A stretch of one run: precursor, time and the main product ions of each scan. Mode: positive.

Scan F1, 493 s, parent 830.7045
184.0733   41.22
185.0789   9.91
264.2669   5.69
282.2781   4.44
620.6344   5.71
632.6253   9.53
650.6400   57.62
668.6539   100.00
812.6890   34.43
821.7066   7.25

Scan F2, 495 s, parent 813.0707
184.0736   100.00
185.0719   8.81
264.2681   4.59
458.8326   4.27
481.3958   4.37
614.6310   6.17
632.6199   35.10
650.6483   13.56
794.6799   23.87
809.6163   7.09

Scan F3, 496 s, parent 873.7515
184.0735   18.02
797.6909   1.12
815.6957   100.00
873.7473   13.64

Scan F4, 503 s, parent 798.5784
113.1344   2.33
149.0235   22.72
167.0324   7.64
184.0721   1.82
261.1464   4.66
279.1584   9.70
391.2831   100.00
408.3123   3.12
696.5513   2.04

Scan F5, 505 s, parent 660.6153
250.2540   4.46
262.2531   30.44
264.2688   8.66
276.2689   7.94
278.2816   8.79
280.2663   6.26
614.6099   5.47
624.6055   12.55
642.6130   100.00
660.6248   38.57

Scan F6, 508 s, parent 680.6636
59.0636   13.12
381.2988   3.26
439.2028   3.19
495.2652   9.66
551.3308   11.93
604.5991   3.38
607.3923   14.71
662.6461   2.79
663.4499   48.32
680.6642   100.00

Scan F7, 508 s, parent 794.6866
184.0738   5.62
252.2709   2.76
264.2719   12.60
494.3773   3.67
577.5246   5.13
605.5538   8.12
614.6049   2.49
614.6263   5.51
734.5601   3.77
794.6861   100.00

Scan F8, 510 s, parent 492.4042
60.0847   4.61
102.1274   100.00
251.0413   3.14
307.1059   14.75
363.1642   24.13
363.1822   3.64
411.0999   12.05
419.2192   2.03
419.2336   4.06
475.2990   35.01

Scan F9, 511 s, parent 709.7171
88.1134   33.79
236.2390   3.71
264.2697   10.83
282.2862   2.84
604.5544   3.57
604.6008   30.52
622.5878   2.41
622.6331   12.96
648.6239   3.69
709.7133   100.00

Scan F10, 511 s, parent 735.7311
88.1128   53.47
184.0712   3.53
264.2646   2.44
264.2781   3.47
610.2678   1.86
630.6183   24.88
630.6487   3.78
648.6146   8.03
675.5216   4.88
735.7300   100.00

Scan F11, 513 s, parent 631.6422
252.2688   19.77
262.2491   11.31
263.2572   11.87
264.2690   100.00
265.2711   79.09
282.2787   29.45
283.2787   19.35
429.3709   19.30
613.5995   41.68
629.5769   11.69

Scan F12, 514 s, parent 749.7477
102.1282   48.76
184.0818   10.68
342.0913   2.08
392.2847   6.68
430.3570   9.33
432.3519   16.37
614.6027   11.15
632.6169   25.44
650.6306   8.60
749.7446   100.00

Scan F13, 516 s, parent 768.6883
88.1136   14.80
184.0748   16.40
310.3133   4.23
311.3011   4.23
579.5190   4.33
627.5157   4.51
627.5510   4.51
671.5571   1.55
768.6780   100.00

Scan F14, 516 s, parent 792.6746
401.1955   7.15
491.3712   5.54
493.3872   45.87
495.3898   7.15
519.4095   7.73
603.5280   29.93
603.5537   6.83
732.6019   8.22
757.6036   5.90
792.6707   100.00

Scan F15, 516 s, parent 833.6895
59.0637   2.03
184.0731   9.87
650.5208   6.74
650.5802   3.37
773.4122   9.19
773.5408   3.68
774.5135   3.68
833.6995   100.00

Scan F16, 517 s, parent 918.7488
165.0883   11.66
429.3708   6.96
528.4755   100.00
601.4377   6.59
606.6146   9.93
831.6946   47.90
831.7225   19.38
883.7363   6.99
901.7239   6.05
918.7428   83.98

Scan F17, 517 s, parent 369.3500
119.0896   14.58
161.1295   11.34
164.9456   12.36
182.9666   5.58
192.9592   7.64
243.2094   6.43
266.9786   46.85
273.2585   6.82
287.2766   9.32
369.3549   100.00

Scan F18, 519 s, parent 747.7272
184.0772   16.67
262.2514   31.10
370.3567   12.57
432.3516   9.05
450.3690   11.56
612.6211   22.89
630.6138   100.00
630.6368   12.11
648.6131   11.09
747.7262   17.85

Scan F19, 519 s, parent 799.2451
59.0627   7.31
149.0229   4.78
167.0319   4.60
184.0841   1.93
261.1474   3.45
391.2828   31.96
391.3090   11.96
799.2490   100.00

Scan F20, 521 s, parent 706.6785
59.0632   13.20
333.2805   21.36
339.2954   12.78
385.3488   17.36
647.5325   16.36
671.5676   26.17
671.6015   9.87
689.5426   11.25
689.5812   13.76
706.6794   100.00

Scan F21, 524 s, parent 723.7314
88.1134   34.01
264.2664   4.31
369.3511   10.11
370.3537   10.10
588.6084   2.26
618.6158   18.33
636.6197   7.45
670.5612   1.47
706.5043   6.90
723.7315   100.00

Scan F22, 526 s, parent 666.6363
264.2641   19.42
281.1792   4.45
352.2724   19.93
367.3185   7.64
631.5563   25.73
631.5767   36.69
642.6341   53.86
648.6290   100.00
666.6347   76.90

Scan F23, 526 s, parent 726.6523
88.1125   31.78
297.2815   15.98
353.2267   18.66
357.2033   12.51
358.2136   15.04
369.3453   30.17
370.3515   10.19
371.3579   15.31
412.3772   18.82
668.6152   100.00

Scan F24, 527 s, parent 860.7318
545.4581   10.75
547.4553   14.37
549.4731   16.80
589.4645   22.36
597.4874   33.76
800.4280   13.04
800.4540   13.04
807.6677   11.63
825.6981   100.00
860.7418   49.12

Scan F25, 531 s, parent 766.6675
88.1133   28.25
184.0738   1.83
338.2171   0.91
369.3567   1.52
579.5346   1.59
580.5184   0.95
581.5414   1.19
684.6390   1.29
749.5038   1.62
766.6711   100.00

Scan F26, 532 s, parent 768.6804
88.1130   13.20
119.0270   2.53
184.0728   6.39
389.3017   2.52
467.3700   18.21
495.4038   22.07
579.5327   8.20
627.5371   3.32
708.5677   6.05
768.6788   100.00

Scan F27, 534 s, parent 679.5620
184.0725   5.70
184.0936   5.70
264.2710   100.00
278.2889   7.01
368.3847   32.25
369.3554   31.42
370.3471   4.04
370.3643   18.19
577.3227   10.10
679.5605   60.25

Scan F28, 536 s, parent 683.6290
307.2565   3.77
308.2648   5.70
384.3187   10.70
385.3434   6.54
386.3536   8.99
410.3412   6.87
578.5156   11.00
665.6703   12.40
666.5948   4.57
683.6370   100.00

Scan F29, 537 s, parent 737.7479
88.1135   40.45
264.2688   6.05
282.2813   1.64
579.5370   0.72
614.6266   2.40
632.6310   27.66
650.6392   10.71
702.5599   0.73
720.5236   1.30
737.7462   100.00

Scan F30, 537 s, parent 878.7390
184.0718   47.48
293.2094   31.82
551.4794   24.70
551.5032   31.60
605.4787   100.00
633.4995   20.33
774.5784   12.49
819.6184   46.96
843.6934   13.03
861.7062   31.60

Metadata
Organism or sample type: Homo sapiens
Material: plasma
Clinical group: control
Project: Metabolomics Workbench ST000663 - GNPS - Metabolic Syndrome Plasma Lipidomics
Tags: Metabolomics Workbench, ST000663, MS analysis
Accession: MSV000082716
